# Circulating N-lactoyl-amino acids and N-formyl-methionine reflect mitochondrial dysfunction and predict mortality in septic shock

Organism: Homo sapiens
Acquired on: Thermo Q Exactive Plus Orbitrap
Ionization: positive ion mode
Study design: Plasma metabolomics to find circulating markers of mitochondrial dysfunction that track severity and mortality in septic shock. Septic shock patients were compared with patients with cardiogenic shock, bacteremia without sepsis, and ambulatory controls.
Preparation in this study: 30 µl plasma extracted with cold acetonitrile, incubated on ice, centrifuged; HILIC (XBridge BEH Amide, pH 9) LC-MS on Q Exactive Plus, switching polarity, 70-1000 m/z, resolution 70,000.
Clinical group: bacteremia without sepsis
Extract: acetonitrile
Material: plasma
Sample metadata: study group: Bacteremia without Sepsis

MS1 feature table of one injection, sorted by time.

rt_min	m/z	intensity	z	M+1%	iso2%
1.50	88.399	2.0e5	-	-	-
1.50	824.612	1.8e5	-	-	-
1.50	92.955	1.8e5	-	-	-
1.50	181.133	9.9e4	-	-	-
1.52	778.538	9.2e5	1	39	-
1.52	792.552	8.8e5	1	48	-
1.52	84.059	7.0e5	-	-	-
1.52	98.984	6.5e5	-	-	-
1.52	790.538	5.9e5	1	57	-
1.52	90.289	2.2e5	-	-	-
1.52	195.890	2.0e5	-	-	-
1.52	752.559	1.7e5	-	-	-
1.52	778.573	1.4e5	-	-	-
1.54	84.394	8.6e5	-	-	-
1.54	742.574	8.1e5	1	51	-
1.54	84.171	4.1e5	-	-	-
1.54	184.068	3.7e5	-	-	-
1.54	189.639	3.6e5	-	-	-
1.54	750.543	2.5e5	-	-	-
1.54	775.603	2.5e5	-	-	-
1.54	86.724	2.2e5	-	-	-
1.54	189.890	1.6e5	-	-	-
1.54	877.686	1.1e5	-	-	-
1.54	90.400	1.1e5	-	-	-
1.56	431.315	7.4e5	1	15	-
1.56	742.536	6.0e5	1	41	-
1.56	87.510	5.8e5	-	-	-
1.56	738.506	2.6e5	1	69	-
1.58	162.999	7.1e5	-	-	-
1.58	704.523	6.6e5	1	35	-
1.58	81.504	5.1e5	-	-	-
1.58	84.730	4.2e5	-	-	-
1.58	130.065	4.0e5	-	-	-
1.58	135.101	3.8e5	-	-	-
1.58	87.172	3.1e5	-	-	-
1.58	718.573	2.4e5	-	-	-
1.58	98.983	2.2e5	-	-	-
1.58	84.171	2.1e5	-	-	-
1.58	203.081	1.2e5	-	-	-
1.60	746.605	9.4e5	1	60	-
1.60	718.537	7.2e5	1	36	30
1.60	760.656	6.9e5	-	-	-
1.60	760.642	6.6e5	-	-	-
1.60	798.563	6.5e5	-	-	-
1.60	774.598	5.9e5	-	-	-
1.60	270.315	5.7e5	-	-	-
1.60	86.948	5.0e5	-	-	-
1.60	155.118	4.0e5	-	-	-
1.60	360.362	2.5e5	-	-	-
1.60	719.575	2.4e5	-	-	-
1.60	842.635	2.3e5	-	-	-
1.60	143.106	2.3e5	-	-	-
1.60	720.589	2.1e5	-	-	-
1.60	714.507	1.9e5	-	-	-
1.60	81.617	1.9e5	-	-	-
1.60	772.549	1.4e5	-	-	-
1.60	717.557	1.3e5	-	-	-
1.60	87.733	9.6e4	-	-	-
1.62	689.559	8.5e5	-	-	-
1.62	396.311	7.8e5	1	37	-
1.62	776.580	7.6e5	1	54	-
1.62	125.000	6.5e5	-	-	-
1.62	816.622	6.5e5	1	66	-
1.62	904.590	5.7e5	-	-	-
1.62	755.606	5.4e5	-	-	-
1.62	581.239	3.1e5	-	-	-
1.62	799.668	3.0e5	-	-	-
1.62	86.096	2.8e5	-	-	-
1.62	717.588	2.8e5	-	-	-
1.62	787.663	2.3e5	-	-	-
1.62	87.622	1.7e5	-	-	-
1.62	140.010	1.3e5	-	-	-
1.62	430.243	1.3e5	-	-	-
1.62	868.653	1.1e5	-	-	-
1.62	745.622	7.8e4	-	-	-
1.64	818.637	3.9e5	1	47	-
1.64	100.075	3.8e5	-	-	-
1.64	72.081	2.8e5	-	-	-
1.64	365.232	1.7e5	-	-	-
1.64	380.361	1.6e5	-	-	-
1.64	316.111	1.6e5	-	-	-
1.64	300.134	1.2e5	-	-	-
1.64	283.107	1.2e5	-	-	-
1.64	866.636	7.6e4	-	-	-
1.66	299.139	9.5e5	1	21	-
1.66	572.371	8.9e5	1	32	-
1.66	392.279	6.7e5	1	21	-
1.66	550.387	4.7e5	-	-	-
1.66	85.028	2.1e5	-	-	-
1.66	141.102	1.8e5	-	-	-
1.68	358.295	8.4e5	-	-	-
1.68	548.370	6.3e5	-	-	-
1.68	104.106	3.0e5	-	-	-
1.68	582.423	2.9e5	-	-	-
1.68	285.123	1.9e5	-	-	-
1.68	464.313	1.5e5	-	-	-
1.70	566.321	6.7e5	1	27	-
1.70	580.409	6.2e5	1	31	-
1.70	356.279	6.0e5	-	-	-
1.70	602.393	4.5e5	-	-	-
1.70	560.310	1.6e5	-	-	-
1.70	582.296	1.3e5	-	-	-
1.72	508.340	9.3e5	1	23	-
1.72	578.392	6.3e5	-	-	-
1.72	366.263	4.8e5	-	-	-
1.72	124.083	3.7e5	-	-	-
1.72	478.330	3.0e5	1	49	-
1.72	438.297	2.5e5	-	-	-
1.72	530.324	2.5e5	-	-	-
1.72	442.352	2.2e5	-	-	-
1.72	496.708	1.7e5	-	-	-
1.72	130.083	1.0e5	-	-	-
1.72	124.334	1.0e5	-	-	-
1.72	780.454	9.1e4	-	-	-
1.74	989.656	3.4e5	1	57	-
1.74	504.308	3.4e5	1	42	-
1.74	221.092	1.0e5	-	-	-
1.74	440.337	8.9e4	-	-	-
1.76	500.276	4.2e5	-	-	-
1.76	516.306	2.8e5	-	-	-
1.76	552.377	1.5e5	-	-	-
1.76	492.308	1.3e5	-	-	-
1.76	416.337	9.2e4	-	-	-
1.76	185.044	6.1e4	-	-	-
1.76	135.080	6.0e4	-	-	-
1.78	184.060	4.5e5	-	-	-
1.78	340.248	3.1e5	1	22	-
1.78	86.096	2.0e5	-	-	-
1.78	330.264	1.3e5	-	-	-
1.78	195.113	5.8e4	-	-	-
1.78	203.055	5.6e4	-	-	-
1.80	427.361	4.7e5	-	-	-
1.80	84.284	3.8e5	-	-	-
1.80	86.950	2.5e5	-	-	-
1.80	84.395	1.6e5	-	-	-
1.80	414.321	1.6e5	-	-	-
1.80	87.062	1.1e5	-	-	-
1.80	844.652	8.7e4	1	51	-
1.80	753.588	7.3e4	-	-	-
1.80	81.064	4.8e4	-	-	-
1.82	424.342	9.5e5	-	-	-
1.82	675.543	7.9e5	-	-	-
1.82	673.527	3.3e5	-	-	-
1.82	476.276	1.7e5	1	38	-
1.82	904.590	1.7e5	1	63	-
1.82	725.556	1.5e5	-	-	-
1.82	422.326	1.3e5	-	-	-
1.82	175.034	1.1e5	-	-	-
1.82	759.634	1.1e5	-	-	-
1.82	627.534	1.1e5	-	-	-
1.82	677.551	9.4e4	-	-	-
1.82	723.541	9.2e4	1	52	-
1.82	690.562	8.8e4	-	-	-
1.82	842.636	7.4e4	-	-	-
1.82	807.634	6.6e4	-	-	-
1.82	203.091	6.2e4	-	-	-
1.82	216.069	6.2e4	-	-	-
1.82	876.558	6.1e4	-	-	-
1.82	157.049	6.1e4	-	-	-
1.82	717.589	5.8e4	-	-	-
1.82	899.787	5.2e4	-	-	-
1.82	772.619	4.7e4	-	-	-
1.82	139.002	4.5e4	-	-	-
1.82	924.799	4.0e4	-	-	-
1.82	217.107	4.0e4	-	-	-
1.82	408.179	3.8e4	-	-	-
1.82	387.253	3.5e4	-	-	-
1.82	896.768	3.5e4	-	-	-
1.84	398.326	8.3e5	-	-	-
1.84	355.082	7.9e5	1	11	-
1.84	118.086	6.3e5	-	-	-
1.84	218.092	5.8e5	1	11	-
1.84	100.076	4.1e5	-	-	-
1.84	249.097	3.5e5	1	14	-
1.84	394.295	3.4e5	1	19	-
1.84	72.081	3.0e5	-	-	-
1.84	137.071	2.9e5	-	-	-
1.84	199.001	2.3e5	-	-	-
1.84	452.277	2.3e5	1	28	-
1.84	192.159	1.9e5	-	-	-
1.84	157.076	1.0e5	-	-	-
1.84	900.800	1.0e5	-	-	-
1.84	230.084	1.0e5	-	-	-
1.84	111.055	1.0e5	-	-	-
1.84	271.079	1.0e5	-	-	-
1.84	145.076	1.0e5	-	-	-
1.84	378.111	9.7e4	-	-	-
1.84	297.090	8.8e4	-	-	-
1.84	127.087	8.6e4	-	-	-
1.84	647.511	8.2e4	-	-	-
1.84	294.155	6.9e4	-	-	-
1.84	619.481	6.6e4	-	-	-
1.84	846.753	6.5e4	-	-	-
1.84	397.314	6.3e4	-	-	-
1.84	102.055	6.2e4	-	-	-
1.84	152.071	6.1e4	-	-	-
1.84	119.085	5.9e4	-	-	-
1.84	384.311	5.1e4	-	-	-
1.84	796.523	4.5e4	-	-	-
1.84	315.134	4.3e4	-	-	-
